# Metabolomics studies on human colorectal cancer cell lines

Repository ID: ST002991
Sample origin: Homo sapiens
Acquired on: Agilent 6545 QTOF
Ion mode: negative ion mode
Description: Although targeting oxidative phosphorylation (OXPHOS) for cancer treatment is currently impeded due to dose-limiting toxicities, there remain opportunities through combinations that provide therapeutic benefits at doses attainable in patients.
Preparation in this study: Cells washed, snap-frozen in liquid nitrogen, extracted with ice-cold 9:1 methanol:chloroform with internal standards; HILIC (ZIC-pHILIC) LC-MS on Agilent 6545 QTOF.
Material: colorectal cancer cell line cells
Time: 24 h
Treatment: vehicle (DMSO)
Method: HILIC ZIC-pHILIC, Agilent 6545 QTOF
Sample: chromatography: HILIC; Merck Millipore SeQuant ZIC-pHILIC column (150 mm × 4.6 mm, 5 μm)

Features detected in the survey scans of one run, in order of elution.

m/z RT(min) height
422.227 3.37 2.5e3
285.241 3.37 2.1e3
724.521 3.38 8.0e3
673.484 3.38 7.9e3
698.504 3.38 7.5e3
824.657 3.38 5.4e3
808.651 3.38 4.4e3
266.150 3.38 4.0e3
664.622 3.38 3.9e3
563.502 3.38 3.4e3
657.485 3.38 3.1e3
309.299 3.38 2.4e3
480.969 3.38 2.2e3
852.573 3.39 5.2e3
419.253 3.39 5.1e3
770.564 3.39 4.6e3
298.156 3.39 4.1e3
663.518 3.39 3.8e3
686.513 3.39 3.5e3
756.565 3.39 3.4e3
285.221 3.39 3.4e3
509.286 3.39 2.9e3
383.350 3.39 1.9e3
787.562 3.41 7.0e3
284.287 3.41 4.9e3
183.012 3.41 4.7e3
309.279 3.41 4.7e3
328.232 3.41 4.1e3
856.601 3.41 3.9e3
687.533 3.41 3.5e3
591.611 3.41 2.9e3
539.520 3.41 2.7e3
418.097 3.41 2.4e3
327.230 3.42 7.0e3
874.662 3.42 6.8e3
728.548 3.42 6.4e3
672.487 3.42 5.7e3
709.607 3.42 4.3e3
327.252 3.42 4.3e3
890.616 3.42 3.1e3
183.028 3.42 2.3e3
303.253 3.42 2.0e3
381.238 3.42 1.8e3
361.259 3.43 5.0e3
809.511 3.43 2.9e3
495.268 3.43 2.6e3
645.476 3.43 2.5e3
301.215 3.43 2.5e3
784.582 3.43 2.5e3
361.281 3.43 2.4e3
96.960 3.43 2.0e3
562.898 3.43 1.9e3
781.574 3.44 8.1e3
826.557 3.44 2.8e3
269.247 3.44 2.7e3
685.460 3.44 2.6e3
738.504 3.45 6.4e3
730.544 3.45 4.4e3
131.008 3.45 4.1e3
341.199 3.45 3.9e3
875.668 3.45 3.8e3
444.996 3.45 3.2e3
341.225 3.45 3.1e3
871.609 3.45 2.9e3
620.597 3.45 2.8e3
331.000 3.45 2.8e3
689.522 3.45 2.7e3
342.244 3.45 2.1e3
630.615 3.45 2.0e3
562.589 3.45 1.9e3
744.952 3.46 4.4e3
299.258 3.46 2.7e3
315.157 3.47 4.3e3
195.005 3.47 4.0e3
782.575 3.47 3.0e3
267.231 3.47 2.2e3
644.624 3.47 2.0e3
397.222 3.47 2.0e3
227.201 3.48 7.6e3
305.248 3.48 2.9e3
280.163 3.48 2.3e3
178.100 3.48 2.3e3
490.305 3.48 2.1e3
395.263 3.48 2.1e3
388.155 3.50 6.6e3
429.353 3.50 2.5e3
266.169 3.50 2.3e3
285.267 3.50 2.0e3
280.983 3.51 7.6e3
303.232 3.51 4.3e3
207.138 3.51 4.1e3
321.214 3.51 3.2e3
736.518 3.51 3.1e3
759.567 3.51 2.6e3
241.216 3.51 2.3e3
730.542 3.52 4.0e3
279.232 3.52 3.3e3
283.111 3.52 2.8e3
112.985 3.52 2.6e3
209.085 3.52 2.5e3
112.015 3.52 2.2e3
309.300 3.52 1.9e3
560.899 3.53 3.9e3
437.257 3.53 2.7e3
656.451 3.53 1.9e3
313.199 3.54 6.4e3
235.188 3.54 3.7e3
329.266 3.54 3.4e3
296.157 3.54 3.2e3
817.553 3.54 2.2e3
279.178 3.55 5.7e3
351.180 3.55 3.8e3
389.163 3.55 2.4e3
307.160 3.55 2.0e3
235.169 3.56 7.9e3
313.170 3.56 4.6e3
220.146 3.56 4.2e3
388.177 3.56 3.6e3
120.053 3.56 3.3e3
227.219 3.56 3.3e3
315.213 3.56 2.3e3
272.121 3.57 3.5e3
271.227 3.57 3.2e3
418.098 3.57 2.8e3
61.010 3.57 2.8e3
327.143 3.57 2.7e3
741.522 3.57 2.6e3
222.157 3.57 2.4e3
387.235 3.57 2.4e3
287.106 3.57 2.0e3
271.246 3.57 2.0e3
267.179 3.59 4.9e3
544.989 3.59 3.6e3
321.170 3.59 3.1e3
199.170 3.59 2.8e3
316.190 3.59 2.7e3
251.163 3.59 2.6e3
866.497 3.59 2.5e3
193.088 3.59 2.0e3
321.210 3.60 4.8e3
225.149 3.60 3.3e3
299.183 3.60 2.7e3
333.168 3.60 2.0e3
310.173 3.61 7.5e3
281.002 3.61 3.8e3
522.282 3.61 3.3e3
255.123 3.61 3.3e3
317.183 3.61 2.0e3
220.165 3.61 2.0e3
373.218 3.61 1.8e3
236.105 3.62 6.2e3
401.251 3.62 2.4e3
240.158 3.62 2.2e3
241.162 3.62 2.1e3
281.172 3.62 2.1e3
244.155 3.63 4.6e3
616.468 3.63 3.7e3
236.123 3.63 3.2e3
109.934 3.63 1.9e3
335.215 3.63 1.8e3
221.172 3.64 5.1e3
118.016 3.64 3.2e3
61.010 3.64 2.0e3
315.252 3.64 1.9e3
688.522 3.65 4.1e3
735.526 3.65 2.7e3
469.362 3.65 2.2e3
365.154 3.65 2.1e3
269.138 3.66 7.8e3
291.159 3.66 3.4e3
305.174 3.66 3.2e3
337.224 3.66 2.6e3
770.598 3.66 2.1e3
342.242 3.66 2.1e3
387.239 3.66 2.1e3
359.205 3.68 2.1e3
353.047 3.69 4.9e3
794.948 3.69 3.9e3
388.177 3.69 3.1e3
315.157 3.69 3.1e3
328.230 3.69 3.0e3
644.985 3.69 2.5e3
317.174 3.69 2.3e3
365.138 3.69 1.8e3
180.989 3.70 8.0e3
330.979 3.70 5.3e3
353.206 3.70 4.2e3
597.302 3.70 3.3e3
685.513 3.70 2.8e3
273.132 3.70 2.6e3
370.331 3.70 1.8e3
323.217 3.70 1.8e3
281.173 3.71 2.7e3
353.071 3.71 2.6e3
270.140 3.71 2.0e3
341.159 3.72 7.5e3
833.546 3.72 6.4e3
341.190 3.72 5.4e3
269.159 3.72 4.9e3
787.561 3.72 3.6e3
740.517 3.72 3.3e3
337.164 3.72 3.0e3
674.483 3.72 2.6e3
250.978 3.72 2.4e3
349.163 3.72 2.4e3
281.138 3.72 2.1e3
417.240 3.72 2.1e3
335.185 3.73 3.0e3
171.139 3.73 2.7e3
380.998 3.73 2.5e3
343.171 3.73 2.5e3
562.524 3.73 2.0e3
616.495 3.73 1.8e3
229.180 3.74 2.3e3
744.979 3.74 2.2e3
339.325 3.74 1.9e3
337.201 3.75 5.3e3
327.250 3.75 2.7e3
328.231 3.75 2.3e3
872.618 3.75 2.3e3
121.030 3.75 2.0e3
307.161 3.75 1.9e3
351.205 3.75 1.8e3
217.144 3.77 2.8e3
209.154 3.77 2.5e3
782.576 3.77 2.5e3
314.198 3.77 2.3e3
367.175 3.77 2.2e3
89.024 3.78 3.4e3
430.972 3.78 3.0e3
489.300 3.78 2.8e3
78.960 3.78 2.7e3
193.099 3.78 2.3e3
247.454 3.79 3.9e3
740.526 3.79 3.1e3
671.492 3.79 2.2e3
645.476 3.79 1.9e3
380.976 3.80 4.8e3
688.517 3.80 3.5e3
495.242 3.80 2.6e3
717.555 3.81 6.3e3
236.107 3.81 3.5e3
239.158 3.82 4.7e3
421.250 3.82 3.0e3
253.163 3.82 2.0e3
741.521 3.82 2.0e3
157.123 3.83 5.8e3
253.143 3.83 4.1e3
157.138 3.83 3.2e3
299.257 3.83 1.9e3
342.161 3.83 1.8e3
834.565 3.85 5.1e3
270.206 3.85 3.3e3
307.188 3.85 2.1e3
298.160 3.85 1.9e3
227.220 3.85 1.8e3
353.196 3.86 3.9e3
537.532 3.86 2.8e3
335.211 3.86 1.8e3
209.111 3.87 7.7e3
524.297 3.87 2.6e3
477.341 3.87 2.0e3
247.457 3.88 4.2e3
313.167 3.89 7.8e3
313.197 3.89 4.3e3
120.054 3.89 3.8e3
319.189 3.89 2.5e3
694.956 3.90 4.8e3
299.149 3.90 2.6e3
269.161 3.90 2.5e3
437.259 3.90 2.2e3
231.004 3.91 5.8e3
272.186 3.91 5.4e3
345.190 3.91 4.6e3
245.139 3.91 2.8e3
562.898 3.91 2.4e3
313.229 3.91 2.2e3
329.157 3.91 2.2e3
345.214 3.92 2.9e3
256.191 3.92 2.7e3
850.596 3.92 2.0e3
313.165 3.94 7.4e3
240.160 3.94 3.1e3
494.994 3.95 4.1e3
343.209 3.95 2.7e3
272.206 3.95 2.5e3
845.611 3.95 2.3e3
283.153 3.96 3.1e3
479.297 3.96 3.1e3
688.519 3.96 2.9e3
213.112 3.96 2.6e3
203.128 3.97 3.3e3
437.274 3.97 2.3e3
173.118 3.98 2.6e3
644.958 3.99 5.2e3
211.131 3.99 2.2e3
702.538 3.99 2.1e3
238.145 4.00 2.3e3
281.139 4.00 1.8e3
583.342 4.01 3.4e3
284.287 4.01 1.8e3
480.308 4.03 3.7e3
599.317 4.03 3.1e3
537.532 4.03 2.4e3
285.133 4.03 2.2e3
307.161 4.03 2.2e3
302.197 4.03 2.1e3
436.282 4.04 5.1e3
240.160 4.04 2.6e3
272.122 4.04 2.3e3
211.116 4.05 3.4e3
746.543 4.07 7.4e3
478.317 4.07 4.8e3
331.176 4.07 3.3e3
331.198 4.07 2.3e3
307.187 4.07 1.9e3
452.302 4.07 1.8e3
556.325 4.08 6.8e3
265.151 4.09 5.4e3
743.573 4.09 5.0e3
113.061 4.09 1.9e3
582.341 4.10 8.4e3
239.158 4.10 5.3e3
702.530 4.10 2.0e3
479.323 4.10 1.8e3
66.010 4.12 6.6e3
452.278 4.12 3.8e3
99.045 4.12 2.9e3
258.170 4.13 5.0e3
584.355 4.13 3.9e3
258.188 4.13 2.0e3
471.941 4.13 1.9e3
143.107 4.14 2.8e3
221.172 4.14 2.5e3
480.333 4.14 2.2e3
272.119 4.14 2.2e3
554.336 4.14 1.9e3
345.216 4.16 1.9e3
250.979 4.17 2.8e3
594.962 4.18 6.3e3
603.986 4.19 2.4e3
227.127 4.19 2.3e3
235.006 4.19 2.0e3
560.900 4.21 5.6e3
120.053 4.21 4.7e3
344.999 4.21 3.5e3
462.298 4.21 3.0e3
265.168 4.21 2.8e3
240.156 4.21 2.6e3
313.193 4.21 2.5e3
295.002 4.21 2.4e3
388.156 4.21 2.3e3
842.570 4.21 2.3e3
245.139 4.21 2.2e3
279.181 4.21 1.9e3
435.249 4.22 2.5e3
321.211 4.22 2.5e3
288.180 4.22 2.1e3
197.082 4.24 2.8e3
343.210 4.24 1.8e3
844.945 4.25 3.8e3
359.199 4.25 2.8e3
359.170 4.26 4.0e3
245.003 4.26 3.4e3
450.261 4.26 2.5e3
688.521 4.26 2.3e3
301.161 4.27 2.5e3
500.277 4.27 2.1e3
294.982 4.28 4.4e3
807.990 4.28 3.1e3
239.092 4.28 2.8e3
329.193 4.28 2.6e3
994.934 4.28 2.3e3
201.113 4.28 2.2e3
224.171 4.28 2.0e3
112.028 4.28 1.9e3
187.008 4.28 1.8e3
281.002 4.30 4.3e3
554.309 4.30 3.3e3
215.092 4.30 2.2e3
273.132 4.30 2.2e3
315.142 4.30 2.2e3
394.997 4.31 4.0e3
326.199 4.31 3.4e3
241.107 4.31 2.7e3
361.185 4.31 2.2e3
262.144 4.31 2.1e3
191.016 4.31 1.9e3
257.139 4.32 4.5e3
94.005 4.32 2.3e3
167.107 4.32 2.0e3
199.097 4.33 3.9e3
894.941 4.33 3.6e3
342.187 4.33 3.2e3
240.100 4.33 2.9e3
135.985 4.33 2.6e3
240.141 4.33 2.3e3
285.168 4.33 1.9e3
301.122 4.34 4.7e3
312.177 4.34 2.9e3
